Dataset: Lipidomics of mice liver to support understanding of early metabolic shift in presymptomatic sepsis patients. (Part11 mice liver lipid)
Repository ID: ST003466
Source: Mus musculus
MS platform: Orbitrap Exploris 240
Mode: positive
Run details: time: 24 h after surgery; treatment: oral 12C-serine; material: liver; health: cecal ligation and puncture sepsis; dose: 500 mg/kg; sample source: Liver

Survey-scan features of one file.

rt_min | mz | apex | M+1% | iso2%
8.01 | 710.394 | 1.6e5 | - | -
8.01 | 680.524 | 1.6e5 | - | -
8.01 | 708.555 | 1.5e5 | - | -
8.01 | 382.316 | 1.2e5 | - | -
8.02 | 980.333 | 6.2e5 | 96 | 68
8.02 | 811.506 | 3.6e5 | - | -
8.02 | 282.905 | 1.9e5 | - | -
8.02 | 245.100 | 1.5e5 | - | -
8.02 | 834.513 | 1.3e5 | - | -
8.04 | 744.553 | 1.1e6 | 52 | -
8.04 | 851.252 | 1.5e5 | - | -
8.05 | 872.472 | 6.7e5 | - | -
8.05 | 862.444 | 2.0e5 | - | -
8.05 | 387.215 | 1.7e5 | - | -
8.05 | 1002.429 | 1.4e5 | - | -
8.05 | 941.465 | 1.4e5 | - | -
8.05 | 514.395 | 1.3e5 | - | -
8.05 | 419.316 | 1.2e5 | - | -
8.06 | 840.461 | 1.8e5 | - | -
8.06 | 584.501 | 1.5e5 | - | -
8.06 | 483.408 | 1.2e5 | - | -
8.07 | 810.502 | 7.8e5 | - | -
8.07 | 779.542 | 3.7e5 | - | -
8.07 | 934.441 | 3.3e5 | - | -
8.07 | 786.013 | 2.4e5 | 78 | -
8.07 | 402.746 | 1.6e5 | - | -
8.07 | 850.249 | 1.2e5 | - | -
8.07 | 842.462 | 1.1e5 | - | -
8.08 | 839.627 | 1.0e6 | 50 | 14
8.08 | 850.489 | 6.7e5 | 56 | -
8.08 | 818.564 | 4.1e5 | 49 | -
8.08 | 799.596 | 2.4e5 | - | -
8.08 | 940.461 | 2.3e5 | - | -
8.09 | 804.489 | 1.1e6 | 53 | -
8.09 | 629.551 | 3.4e5 | 51 | -
8.09 | 873.477 | 3.0e5 | - | -
8.09 | 258.098 | 2.2e5 | - | -
8.09 | 470.369 | 1.8e5 | - | -
8.09 | 394.317 | 1.6e5 | - | -
8.09 | 288.922 | 1.5e5 | - | -
